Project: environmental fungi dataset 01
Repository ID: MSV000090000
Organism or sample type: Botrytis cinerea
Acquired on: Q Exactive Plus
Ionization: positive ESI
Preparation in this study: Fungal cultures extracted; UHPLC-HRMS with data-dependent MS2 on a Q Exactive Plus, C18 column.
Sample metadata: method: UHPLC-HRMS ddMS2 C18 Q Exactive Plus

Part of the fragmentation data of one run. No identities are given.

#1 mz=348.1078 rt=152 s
mz  I [%]
121.0286  7
161.0596  3
189.0547  24
207.0653  6
219.0652  100
348.1078  13

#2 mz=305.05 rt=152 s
mz  I [%]
189.0551  4
219.0654  7
223.0238  5
241.0473  100
245.0445  5
287.0916  34

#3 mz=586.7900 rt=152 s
mz  I [%]
70.0660  31
86.0971  51
88.0401  4
127.0877  5
134.0448  6
159.0769  3
185.0368  3
189.2341  3
212.1030  7
241.0469  100
290.9249  3
297.1933  4
305.0447  26
389.1091  3
441.1801  3
515.2460  32
523.1002  6
545.2543  18

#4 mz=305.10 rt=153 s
mz  I [%]
189.0548  12
219.0653  20
223.0238  14
241.0474  91
245.0449  17
259.0968  3
287.0917  100
305.1021  37

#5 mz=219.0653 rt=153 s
mz  I [%]
81.0343  3
105.0703  1
121.0288  15
133.0651  1
139.0396  1
149.0235  2
161.0599  6
176.0468  1
189.0549  28
204.0419  1
219.0655  100

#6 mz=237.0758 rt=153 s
mz  I [%]
121.0287  10
161.0599  5
189.0549  21
219.0655  100

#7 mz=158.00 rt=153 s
mz  I [%]
78.9978  15
97.0083  51
106.9925  30
125.0029  100
139.0184  5
141.0204  5
147.0203  3
156.0257  4

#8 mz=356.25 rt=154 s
mz  I [%]
70.0660  100
86.0971  20
146.1180  4
183.1496  11
211.1436  13
238.0393  6
243.1707  63
247.0449  4
347.0679  10
356.2550  60

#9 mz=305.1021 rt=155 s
mz  I [%]
189.0548  13
219.0654  18
223.0239  13
241.0472  17
245.0447  16
259.0973  3
287.0916  100
305.1022  39

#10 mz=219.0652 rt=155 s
mz  I [%]
81.0342  3
121.0288  16
133.0649  2
139.0388  2
149.0236  2
161.0598  6
176.0471  1
189.0548  27
204.0422  1
219.0654  100

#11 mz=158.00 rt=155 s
mz  I [%]
78.9978  15
97.0082  48
106.9925  26
125.0029  100
139.0183  4

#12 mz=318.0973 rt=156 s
mz  I [%]
112.0398  9
121.0287  6
189.0547  22
192.0418  4
207.0654  100
219.0653  52
318.0974  67

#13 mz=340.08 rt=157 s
mz  I [%]
70.0659  1
121.0285  1
189.0544  9
219.0651  32
229.0465  6
241.0472  11
243.1351  2
340.0793  100

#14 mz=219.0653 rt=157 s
mz  I [%]
81.0342  4
105.0704  1
121.0287  18
133.0650  2
139.0393  2
149.0235  2
161.0598  7
176.0467  1
189.0547  30
204.0412  1
219.0653  100

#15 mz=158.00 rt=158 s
mz  I [%]
78.9977  15
97.0082  48
106.9924  28
125.0028  100
139.0184  5

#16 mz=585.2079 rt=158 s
mz  I [%]
121.0289  7
161.0602  5
189.0549  34
219.0653  100
585.2090  27

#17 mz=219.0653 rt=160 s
mz  I [%]
81.0342  3
105.0704  1
121.0287  19
133.0650  1
139.0393  2
149.0234  3
161.0598  7
176.0472  1
189.0547  32
204.0417  1
219.0654  100

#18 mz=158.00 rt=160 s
mz  I [%]
78.9978  15
97.0082  48
106.9924  27
125.0028  100
139.0182  4

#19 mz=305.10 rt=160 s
mz  I [%]
84.0815  5
189.0547  12
219.0652  25
223.0238  17
241.0478  16
245.0442  18
287.0916  100
305.1018  34

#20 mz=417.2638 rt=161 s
mz  I [%]
70.0659  3
86.0969  2
95.0860  3
119.0861  2
121.1018  3
133.1011  2
159.1171  2
199.1123  6
219.0656  6
325.2188  2
353.2490  5
355.2630  2
363.2322  6
371.2597  8
381.2428  13
387.2534  3
399.2531  39
417.2648  100

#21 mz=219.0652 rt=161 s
mz  I [%]
81.0342  4
105.0704  1
121.0287  19
133.0649  2
139.0391  2
149.0237  2
161.0598  7
176.0467  1
189.0547  32
204.0415  1
219.0653  100

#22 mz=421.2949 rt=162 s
mz  I [%]
93.0704  3
95.0861  4
107.0862  4
111.0447  9
111.0811  13
119.0858  5
121.1015  20
147.0807  9
171.0803  5
213.1274  14
219.0655  4
231.1385  13
355.2636  10
359.2210  4
367.2634  18
385.2746  80
403.2846  100
421.2955  53

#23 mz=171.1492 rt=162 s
mz  I [%]
53.9399  3
55.0551  10
69.0706  3
72.0452  51
83.0862  16
89.0716  62
97.0080  5
126.9558  4
129.9529  3
130.0082  3
144.9662  4
146.9613  3
147.9652  2
148.0188  5
171.1493  100

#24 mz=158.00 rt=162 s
mz  I [%]
78.9977  14
97.0082  51
106.9924  28
125.0028  100
139.0182  5

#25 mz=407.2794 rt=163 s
mz  I [%]
93.0706  8
95.0861  8
105.0704  9
119.0859  10
121.1015  16
145.1015  8
159.1171  8
173.0963  19
187.1120  8
199.1122  16
219.0656  10
309.2216  9
327.2322  38
345.2425  100
353.2489  15
371.2583  33
389.2670  17
407.2798  65

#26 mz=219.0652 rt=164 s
mz  I [%]
81.0342  3
105.0704  1
121.0287  17
133.0652  2
139.0390  2
149.0234  2
161.0598  7
176.0466  1
189.0547  29
204.0415  1
219.0653  100

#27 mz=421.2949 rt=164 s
mz  I [%]
70.0661  5
93.0705  6
95.0862  16
105.0704  12
107.0860  13
109.1018  13
111.0809  26
119.0857  11
121.1014  22
145.1014  12
213.1288  11
219.0656  5
231.1392  11
263.1645  11
367.2650  21
385.2741  81
403.2850  100
421.2973  60

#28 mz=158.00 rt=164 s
mz  I [%]
78.9977  15
97.0082  50
106.9924  26
125.0028  100
139.0182  4

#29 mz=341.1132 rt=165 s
mz  I [%]
91.0580  4
169.0759  2
177.0545  3
188.0715  1
189.0546  4
205.0499  1
206.0576  7
219.0655  5
226.0634  1
252.0663  2
253.0745  1
269.0815  4
280.0613  2
281.0683  7
296.0918  13
309.0884  1
324.0869  20
341.1135  100

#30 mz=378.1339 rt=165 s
mz  I [%]
121.0287  11
154.0653  4
161.0598  5
189.0547  44
219.0653  100
344.0925  10
360.1232  49
378.1338  86

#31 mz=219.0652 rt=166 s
mz  I [%]
65.0396  1
67.0187  1
81.0342  4
105.0704  1
121.0287  17
133.0648  1
139.0392  2
149.0233  2
161.0599  6
176.0468  2
189.0547  28
204.0416  1
219.0653  100

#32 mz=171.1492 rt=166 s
mz  I [%]
55.0551  9
69.0707  4
72.0452  53
83.0863  17
89.0716  61
97.0079  5
126.9560  5
128.9509  3
129.9526  3
144.9660  5
147.9634  3
148.0183  5
171.1494  100

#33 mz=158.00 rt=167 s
mz  I [%]
78.9977  14
97.0081  48
106.9924  27
125.0027  100
139.0182  4

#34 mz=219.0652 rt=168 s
mz  I [%]
65.0394  1
81.0342  4
105.0703  1
121.0287  17
133.0652  1
139.0391  2
149.0234  2
161.0598  7
176.0469  1
189.0547  29
204.0418  1
219.0653  100

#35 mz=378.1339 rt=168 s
mz  I [%]
121.0289  10
154.0652  5
161.0598  6
189.0547  45
219.0653  100
333.0977  4
344.0920  10
360.1233  47
378.1337  87

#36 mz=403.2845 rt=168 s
mz  I [%]
67.0548  4
69.0706  3
81.0706  5
95.0862  18
107.0860  6
109.1016  6
111.0809  7
121.1015  11
135.0807  6
135.1172  4
139.1114  9
145.1013  3
163.1122  5
223.1693  3
249.1494  3
367.2635  6
385.2747  16
403.2853  100

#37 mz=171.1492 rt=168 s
mz  I [%]
55.0551  9
69.0706  4
72.0452  56
83.0862  15
89.0716  60
97.0082  5
126.9558  4
130.0081  4
144.9660  3
147.9638  3
148.0186  6
171.1493  100

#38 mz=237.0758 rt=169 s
mz  I [%]
55.9353  3
121.0287  9
161.0600  3
189.0547  21
213.9228  10
219.0653  100

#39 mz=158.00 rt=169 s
mz  I [%]
78.9977  15
97.0082  49
106.9924  28
125.0028  100
139.0183  4

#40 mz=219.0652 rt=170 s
mz  I [%]
81.0342  4
105.0705  1
121.0287  19
133.0650  2
139.0390  3
149.0234  2
161.0598  7
176.0470  1
189.0547  31
204.0418  1
219.0653  100

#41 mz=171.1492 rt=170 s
mz  I [%]
55.0551  11
69.0706  4
72.0452  60
83.0862  16
89.0716  58
97.0082  6
126.9556  3
128.9510  3
144.9660  4
146.9608  3
147.9639  3
148.0190  6
171.1493  100

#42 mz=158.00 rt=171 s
mz  I [%]
78.9978  14
97.0082  49
106.9925  28
125.0028  100
139.0183  5

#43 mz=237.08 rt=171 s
mz  I [%]
55.9353  5
121.0287  9
161.0599  5
189.0548  22
213.9228  13
219.0654  100

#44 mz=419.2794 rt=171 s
mz  I [%]
93.0706  3
95.0863  8
107.0862  7
109.0655  4
109.1017  4
117.0710  2
119.0857  4
121.1019  8
133.1013  3
145.1014  4
219.0662  8
309.2240  4
355.2647  3
365.2494  7
383.2610  12
401.2698  58
401.3209  3
419.2804  100

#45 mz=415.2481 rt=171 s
mz  I [%]
95.0861  3
107.0858  2
123.0808  3
131.0858  3
133.0650  3
145.1012  2
159.1165  4
173.0964  2
187.1118  6
201.1271  4
215.1430  4
287.1648  5
341.2112  15
351.2319  3
369.2427  37
379.2273  7
397.2374  23
415.2481  100

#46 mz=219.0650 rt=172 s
mz  I [%]
65.0394  1
81.0342  3
105.0704  1
121.0287  17
133.0651  2
139.0392  2
149.0236  2
161.0598  6
176.0471  1
189.0547  30
204.0420  1
219.0654  100

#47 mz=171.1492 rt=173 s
mz  I [%]
53.9398  3
55.0551  12
67.0783  3
69.0706  3
72.0452  59
83.0862  16
89.0716  56
97.0081  6
126.9556  4
128.9511  3
130.0081  3
144.9662  3
147.9629  3
148.0188  7
171.1493  100

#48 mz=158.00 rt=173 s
mz  I [%]
78.9978  14
97.0082  50
106.9924  28
125.0028  100
139.0184  5

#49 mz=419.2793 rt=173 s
mz  I [%]
81.0709  3
95.0859  3
105.0705  4
107.0860  5
109.1015  3
111.0806  3
119.0861  4
121.1011  9
133.1015  4
145.1009  3
219.0655  9
241.0468  4
355.2637  3
365.2473  10
371.2573  5
383.2585  16
401.2699  44
419.2807  100

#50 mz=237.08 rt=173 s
mz  I [%]
55.9353  4
121.0287  10
161.0598  5
183.9122  5
189.0547  22
201.9222  4
203.9392  3
213.9227  17
219.0653  100
231.9333  4

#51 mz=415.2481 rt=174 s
mz  I [%]
65.9087  7
70.0659  2
93.0707  2
107.0860  2
145.1016  2
157.1009  2
159.1171  2
169.1015  2
187.1113  4
219.0650  2
287.1648  2
341.2121  10
351.2331  3
367.2292  2
369.2429  21
379.2277  5
397.2381  19
415.2483  100

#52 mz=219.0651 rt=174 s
mz  I [%]
81.0342  3
105.0704  1
121.0287  16
133.0651  2
139.0391  3
149.0235  2
161.0598  6
176.0471  2
189.0548  30
204.0415  1
219.0654  100

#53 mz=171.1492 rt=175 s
mz  I [%]
55.0551  11
69.0707  3
72.0452  58
83.0862  12
89.0716  61
97.0079  6
126.9557  5
130.0081  3
144.9661  4
147.9637  3
148.0189  5
171.1493  100

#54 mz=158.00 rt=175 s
mz  I [%]
78.9977  15
97.0082  52
106.9924  28
125.0028  100
139.0183  5

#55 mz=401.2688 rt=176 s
mz  I [%]
107.0859  3
119.0858  3
121.1015  4
133.0648  3
145.1013  5
159.1167  8
173.0961  3
187.1120  7
187.1478  3
201.1272  4
215.1439  5
257.0419  4
261.1483  6
327.2321  9
355.2634  24
365.2478  5
383.2584  22
401.2690  100

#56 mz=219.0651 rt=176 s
mz  I [%]
65.0393  1
81.0342  4
105.0704  1
121.0287  18
133.0649  2
139.0391  3
149.0235  2
161.0598  7
176.0469  1
189.0547  31
204.0417  1
219.0653  100

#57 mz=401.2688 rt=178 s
mz  I [%]
93.0703  2
95.0860  3
119.0856  2
121.1018  3
133.0650  3
145.1011  5
159.1171  8
187.1120  6
187.1485  2
201.1276  3
215.1432  5
243.1382  2
261.1490  5
327.2321  8
355.2632  17
365.2477  3
383.2582  17
401.2690  100

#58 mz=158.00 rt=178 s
mz  I [%]
78.9978  14
97.0082  49
106.9924  26
125.0028  100
139.0184  5
148.0186  3

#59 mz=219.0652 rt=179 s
mz  I [%]
65.0394  1
81.0342  4
105.0704  1
121.0287  19
133.0650  2
139.0392  2
149.0234  2
161.0598  7
176.0468  1
189.0548  29
204.0415  1
219.0654  100

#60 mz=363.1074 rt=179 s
mz  I [%]
66.0438  3
121.0287  8
139.0393  4
161.0599  5
189.0548  35
207.0653  21
219.0653  100
301.1073  4
345.0971  35
363.1077  29
